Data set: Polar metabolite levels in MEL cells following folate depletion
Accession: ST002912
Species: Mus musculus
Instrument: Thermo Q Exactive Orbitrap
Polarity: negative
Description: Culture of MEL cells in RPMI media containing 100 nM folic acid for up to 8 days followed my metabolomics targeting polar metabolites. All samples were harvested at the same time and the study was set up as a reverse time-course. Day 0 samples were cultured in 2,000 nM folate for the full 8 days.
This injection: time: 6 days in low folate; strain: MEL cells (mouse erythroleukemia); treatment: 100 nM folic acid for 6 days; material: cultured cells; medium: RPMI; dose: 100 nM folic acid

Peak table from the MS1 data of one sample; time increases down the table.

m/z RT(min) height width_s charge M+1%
117.020 15.00 2.4e5 24 - -
99.009 15.02 1.9e5 78 - -
351.058 15.05 2.4e4 11 - -
116.929 15.10 4.0e5 6 - -
111.009 15.10 3.1e5 39 - -
112.938 15.10 6.6e4 11 - -
320.897 15.10 5.4e4 166 - -
273.884 15.10 4.3e4 87 - -
350.862 15.10 4.1e4 72 - -
128.036 15.15 5.0e5 6 - -
94.978 15.15 2.6e4 63 - -
84.009 15.20 4.8e5 20 - -
116.929 15.22 3.9e5 9 - -
98.967 15.22 1.0e5 23 - -
117.020 15.25 2.3e5 21 - -
96.978 15.30 1.3e5 12 - -
90.972 15.32 3.4e5 21 - -
125.900 15.35 3.3e4 14 - -
360.890 15.40 2.5e4 139 - -
101.025 15.42 3.2e5 20 - -
120.973 15.45 1.3e5 15 - -
238.893 15.45 7.0e4 17 - -
94.993 15.47 3.8e5 59 - -
84.009 15.52 4.9e5 8 - -
125.900 15.52 3.3e4 8 - -
318.859 15.55 5.4e4 15 - -
125.901 15.57 4.5e4 6 - -
105.020 15.65 1.8e5 36 - -
96.978 15.67 1.3e5 21 - -
96.970 15.75 3.7e5 12 - -
135.030 15.75 1.7e5 32 - -
125.900 15.75 3.8e4 15 - -
101.025 15.77 3.0e5 18 - -
90.972 15.80 3.3e5 24 - -
116.929 15.85 3.1e5 12 - -
96.978 15.85 1.2e5 26 - -
125.900 15.85 3.2e4 18 - -
117.020 15.87 2.4e5 68 - -
98.967 15.87 9.8e4 206 - -
105.020 15.98 1.9e5 8 - -
112.988 15.98 8.2e4 142 - -
84.009 16.00 4.5e5 36 - -
238.889 16.05 2.6e4 39 - -
128.036 16.10 4.9e5 11 - -
96.970 16.10 3.2e5 9 - -
90.972 16.13 3.4e5 17 - -
94.978 16.13 2.4e4 17 - -
135.030 16.20 1.6e5 21 - -
90.972 16.23 3.0e5 12 - -
111.009 16.23 2.7e5 53 - -
96.970 16.25 3.6e5 23 - -
105.020 16.25 1.9e5 65 - -
125.901 16.25 3.6e4 18 - -
96.978 16.30 1.2e5 8 - -
101.025 16.33 2.8e5 26 - -
135.030 16.38 1.6e5 21 1 6
134.048 16.38 5.4e4 85 - -
147.030 16.40 2.2e5 45 - -
116.960 16.40 1.1e5 24 - -
94.984 16.43 2.4e4 44 - -
94.978 16.45 2.5e4 17 - -
90.972 16.53 3.1e5 11 - -
125.901 16.55 3.2e4 21 - -
96.970 16.58 3.2e5 9 - -
90.972 16.60 3.1e5 15 - -
117.020 16.60 2.3e5 8 - -
95.981 16.60 1.7e5 23 - -
96.978 16.60 1.2e5 18 - -
116.929 16.68 3.5e5 48 - -
120.973 16.71 1.8e5 68 - -
84.009 16.81 4.8e5 42 - -
116.929 16.81 3.9e5 18 - -
146.966 16.81 6.6e4 109 - -
90.972 16.88 3.2e5 6 - -
96.970 16.88 3.0e5 21 - -
125.900 16.88 3.1e4 38 - -
407.904 16.88 2.8e4 160 - -
101.025 16.91 2.9e5 20 - -
117.020 16.91 2.3e5 24 - -
96.978 16.91 1.2e5 18 - -
134.048 16.93 4.5e4 20 - -
94.984 16.96 2.5e4 35 - -
99.009 17.01 1.4e5 11 - -
128.036 17.03 5.0e5 29 - -
90.972 17.03 3.2e5 82 - -
112.936 17.03 5.6e4 213 - -
116.929 17.06 3.8e5 11 - -
96.978 17.08 1.1e5 21 - -
125.901 17.13 2.9e4 38 - -
99.009 17.16 1.6e5 80 - -
406.904 17.16 1.2e5 256 - -
328.926 17.18 2.4e5 189 - -
147.030 17.18 2.1e5 101 - -
135.030 17.18 1.5e5 30 - -
392.865 17.18 4.4e4 166 - -
96.970 17.21 3.0e5 9 - -
101.025 17.21 2.5e5 11 - -
130.088 17.28 1.6e5 166 - -
414.847 17.28 3.3e4 121 - -
128.036 17.31 4.9e5 23 - -
